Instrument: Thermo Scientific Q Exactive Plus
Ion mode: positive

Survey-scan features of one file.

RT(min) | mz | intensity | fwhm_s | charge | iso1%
12.62 | 376.2590 | 1.8e6 | 3 | 1 | 25
12.62 | 493.3523 | 7.6e5 | 4 | 2 | 55
12.62 | 316.2844 | 6.5e5 | 2 | - | -
12.64 | 357.2783 | 3.9e6 | 4 | 1 | 28
12.64 | 375.2889 | 2.0e6 | 3 | 1 | 24
12.64 | 109.5215 | 1.1e6 | 24 | - | -
12.64 | 356.2611 | 6.9e5 | 2 | - | -
12.64 | 449.3263 | 6.9e5 | 5 | 2 | 49
12.64 | 414.3207 | 5.5e5 | 4 | 1 | 29
12.64 | 427.3150 | 4.5e5 | 5 | 2 | 52
12.65 | 376.3052 | 3.5e6 | 2 | 1 | 23
12.65 | 156.9906 | 9.1e5 | 68 | - | -
12.65 | 111.5217 | 8.2e5 | 72 | - | -
12.65 | 704.5139 | 4.9e5 | 5 | 1 | 47
12.65 | 112.9666 | 4.6e5 | 66 | - | -
12.66 | 286.2737 | 2.6e6 | 7 | - | -
12.66 | 660.4876 | 5.3e5 | 6 | 1 | 45
12.67 | 141.9584 | 2.8e6 | 37 | - | -
12.67 | 490.1697 | 1.9e6 | 2 | 1 | 22
12.67 | 473.1433 | 1.2e6 | 5 | - | -
12.67 | 159.9690 | 1.1e6 | 38 | - | -
12.70 | 135.0788 | 1.6e6 | 3 | - | -
12.70 | 482.3312 | 9.1e5 | 5 | - | -
12.70 | 107.5171 | 6.9e5 | 53 | - | -
12.70 | 373.2734 | 5.8e5 | 5 | - | -
12.70 | 634.3780 | 5.3e5 | 4 | - | -
12.71 | 599.4351 | 1.6e6 | 6 | 1 | 45
12.71 | 630.4409 | 8.7e5 | 9 | - | -
12.71 | 416.3362 | 6.4e5 | 3 | - | -
12.71 | 287.2770 | 6.2e5 | 5 | - | -
12.71 | 917.4216 | 4.9e5 | 3 | 2 | 99
12.71 | 127.0387 | 4.9e5 | 5 | - | -
12.71 | 401.2895 | 4.8e5 | 5 | - | -
12.73 | 94.0476 | 4.0e6 | 2 | - | -
12.73 | 460.2685 | 3.3e6 | 7 | 1 | 22
12.73 | 165.0755 | 3.0e6 | 3 | - | -
12.73 | 295.1172 | 2.9e6 | 3 | - | -
12.73 | 429.1171 | 2.9e6 | 3 | - | -
12.73 | 107.0852 | 2.8e6 | 3 | - | -
12.73 | 91.0540 | 2.6e6 | 3 | - | -
12.73 | 446.1435 | 2.5e6 | 3 | - | -
12.73 | 244.0741 | 2.1e6 | 4 | 2 | 35
12.73 | 515.1351 | 2.1e6 | 5 | - | -
12.73 | 94.1591 | 2.0e6 | 2 | - | -
12.73 | 264.5871 | 2.0e6 | 3 | - | -
12.73 | 511.3464 | 1.6e6 | 5 | 1 | 20
12.73 | 84.0809 | 1.6e6 | 118 | - | -
12.73 | 276.0953 | 1.5e6 | 4 | - | -
12.73 | 133.0647 | 1.5e6 | 2 | - | -
12.73 | 256.5820 | 1.4e6 | 4 | - | -
12.73 | 621.4176 | 1.3e6 | 4 | 1 | 55
12.73 | 335.0572 | 1.3e6 | 3 | - | -
12.73 | 94.0460 | 1.2e6 | 3 | - | -
12.73 | 542.3526 | 1.1e6 | 3 | 1 | 32
12.73 | 858.3771 | 1.1e6 | 2 | 2 | 52
12.73 | 136.0834 | 1.0e6 | 4 | - | -
12.73 | 236.0686 | 9.2e5 | 4 | - | -
12.73 | 533.3281 | 9.1e5 | 3 | - | -
12.73 | 453.1665 | 8.7e5 | 6 | 1 | 27
12.73 | 444.1676 | 8.7e5 | 2 | - | -
12.73 | 94.5982 | 8.0e5 | 2 | - | -
12.73 | 105.0696 | 7.0e5 | 3 | - | -
12.73 | 262.5352 | 6.9e5 | 3 | - | -
12.73 | 97.4242 | 6.9e5 | 4 | - | -
12.73 | 103.8010 | 6.8e5 | 2 | - | -
12.73 | 129.0543 | 6.8e5 | 4 | - | -
12.73 | 234.0711 | 5.8e5 | 4 | - | -
12.73 | 459.2558 | 5.2e5 | 3 | - | -
12.73 | 254.5842 | 5.0e5 | 3 | - | -
12.73 | 544.3676 | 4.9e5 | 4 | - | -
12.73 | 895.4095 | 4.9e5 | 5 | - | -
12.73 | 245.0740 | 4.7e5 | 5 | - | -
12.73 | 165.0907 | 4.7e5 | 2 | - | -
12.74 | 556.3676 | 8.0e5 | 4 | - | -
12.74 | 256.2267 | 6.0e5 | 6 | - | -
12.74 | 873.3968 | 5.7e5 | 4 | 2 | 58
12.74 | 500.3422 | 5.2e5 | 4 | - | -
12.74 | 522.3545 | 5.2e5 | 5 | 2 | 96
12.74 | 479.3359 | 4.8e5 | 11 | - | -
12.74 | 517.1360 | 4.6e5 | 5 | - | -
12.74 | 867.3697 | 4.4e5 | 5 | - | -
12.75 | 551.3024 | 9.0e5 | 2 | - | -
12.75 | 829.3706 | 8.6e5 | 3 | 2 | 71
12.75 | 110.5184 | 5.3e5 | 48 | - | -
12.75 | 851.8851 | 5.1e5 | 5 | - | -
12.77 | 468.2796 | 1.4e6 | 4 | 1 | 32
12.77 | 807.3582 | 8.5e5 | 5 | - | -
12.77 | 446.2528 | 7.9e5 | 8 | 1 | 34
12.77 | 785.3441 | 6.5e5 | 5 | 2 | 61
12.77 | 528.2946 | 5.0e5 | 8 | - | -
12.77 | 183.0803 | 4.8e5 | 4 | - | -
12.77 | 516.1378 | 4.6e5 | 6 | - | -
12.78 | 110.5216 | 3.2e6 | 23 | - | -
12.78 | 440.2845 | 2.8e6 | 5 | 1 | 22
12.78 | 417.3361 | 9.2e5 | 5 | - | -
12.78 | 152.9947 | 8.9e5 | 54 | - | -
12.78 | 763.3314 | 5.8e5 | 4 | 2 | 71
12.78 | 130.5215 | 5.2e5 | 53 | - | -
12.79 | 112.0178 | 3.6e6 | 72 | - | -
12.79 | 741.3177 | 5.0e5 | 4 | 2 | 100
